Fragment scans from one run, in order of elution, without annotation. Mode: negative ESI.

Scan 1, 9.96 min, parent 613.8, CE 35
strong (>30%): 605.5 594.8 590.3 589.1 587.1 567.8 547.2
medium (5-30%): 595.7 467.8

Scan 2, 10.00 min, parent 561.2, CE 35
strong (>30%): 537.9 514.8
medium (5-30%): 552.6 543.8 542.9 534.1 530.9 517.8 516.7 516.1 498.7 477.8 415.0 377.9

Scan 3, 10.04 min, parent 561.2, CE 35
strong (>30%): 553.0 543.9 542.7 528.8 516.9 515.9 508.9 486.8
medium (5-30%): 539.7 538.3 514.8 498.7 227.2 205.2

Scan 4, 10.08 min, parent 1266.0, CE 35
strong (>30%): 1222.4 1106.1
medium (5-30%): 1219.7 1006.1

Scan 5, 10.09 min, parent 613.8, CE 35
strong (>30%): 595.2 567.7 563.1 510.9
medium (5-30%): 595.8 568.9 566.4 525.9 466.5 215.7

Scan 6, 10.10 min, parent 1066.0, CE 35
strong (>30%): 906.0

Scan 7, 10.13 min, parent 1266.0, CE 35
strong (>30%): 1106.1
medium (5-30%): 1105.4
weak (<5%): 823.7

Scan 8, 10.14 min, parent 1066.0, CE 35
strong (>30%): 906.0
medium (5-30%): 806.4
weak (<5%): 484.8

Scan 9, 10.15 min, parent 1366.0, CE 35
strong (>30%): 1206.1 1106.4

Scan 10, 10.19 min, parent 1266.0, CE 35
strong (>30%): 1105.8
medium (5-30%): 1257.4 1006.3

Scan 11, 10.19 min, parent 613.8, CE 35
strong (>30%): 595.9 584.0 567.5
medium (5-30%): 572.3 571.0 551.6 540.1 507.8 502.7 276.1

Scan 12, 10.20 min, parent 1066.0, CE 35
strong (>30%): 906.0
medium (5-30%): 997.5

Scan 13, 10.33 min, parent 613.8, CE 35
strong (>30%): 598.4 570.0 545.8 483.2
medium (5-30%): 567.8 558.1 549.6 495.3

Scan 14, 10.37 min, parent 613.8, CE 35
strong (>30%): 590.7 567.6
medium (5-30%): 598.9 595.1 544.6 516.0

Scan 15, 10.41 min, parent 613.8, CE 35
strong (>30%): 566.8 544.9
medium (5-30%): 596.0 567.8

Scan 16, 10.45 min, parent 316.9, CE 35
strong (>30%): 249.0
medium (5-30%): 181.0

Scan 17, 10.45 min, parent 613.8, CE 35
strong (>30%): 595.0 567.7 516.5 477.7

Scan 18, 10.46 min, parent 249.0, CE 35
strong (>30%): 113.0
medium (5-30%): 180.9
weak (<5%): 204.9

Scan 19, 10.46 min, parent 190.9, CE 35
strong (>30%): 146.9

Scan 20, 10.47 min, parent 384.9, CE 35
strong (>30%): 340.9 248.7
medium (5-30%): 317.1 316.5 249.3

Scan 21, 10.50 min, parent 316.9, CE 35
strong (>30%): 249.0
medium (5-30%): 248.3 181.0

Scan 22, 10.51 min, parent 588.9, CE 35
strong (>30%): 520.7 452.7
medium (5-30%): 384.9 316.8
weak (<5%): 542.7 248.8

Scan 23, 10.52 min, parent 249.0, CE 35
strong (>30%): 112.9
medium (5-30%): 180.9

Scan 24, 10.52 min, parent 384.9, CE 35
strong (>30%): 316.9 248.9
medium (5-30%): 340.8 113.0

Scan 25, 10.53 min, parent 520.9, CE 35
strong (>30%): 384.8
medium (5-30%): 453.3 452.6
weak (<5%): 475.2

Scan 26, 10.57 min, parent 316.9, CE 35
strong (>30%): 248.9
medium (5-30%): 180.8 112.9

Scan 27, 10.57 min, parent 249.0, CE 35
strong (>30%): 180.9 113.0

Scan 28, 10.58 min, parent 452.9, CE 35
strong (>30%): 384.8 316.8
medium (5-30%): 248.9
weak (<5%): 406.9

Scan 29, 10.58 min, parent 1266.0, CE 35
strong (>30%): 1105.8
medium (5-30%): 1006.1

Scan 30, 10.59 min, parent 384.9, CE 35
strong (>30%): 316.7 249.0
medium (5-30%): 340.9 338.9 136.0 113.0
weak (<5%): 337.4 181.0

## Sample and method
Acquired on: LTQ-FT (Thermo Fisher Scientific)
This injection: blank injection
Title: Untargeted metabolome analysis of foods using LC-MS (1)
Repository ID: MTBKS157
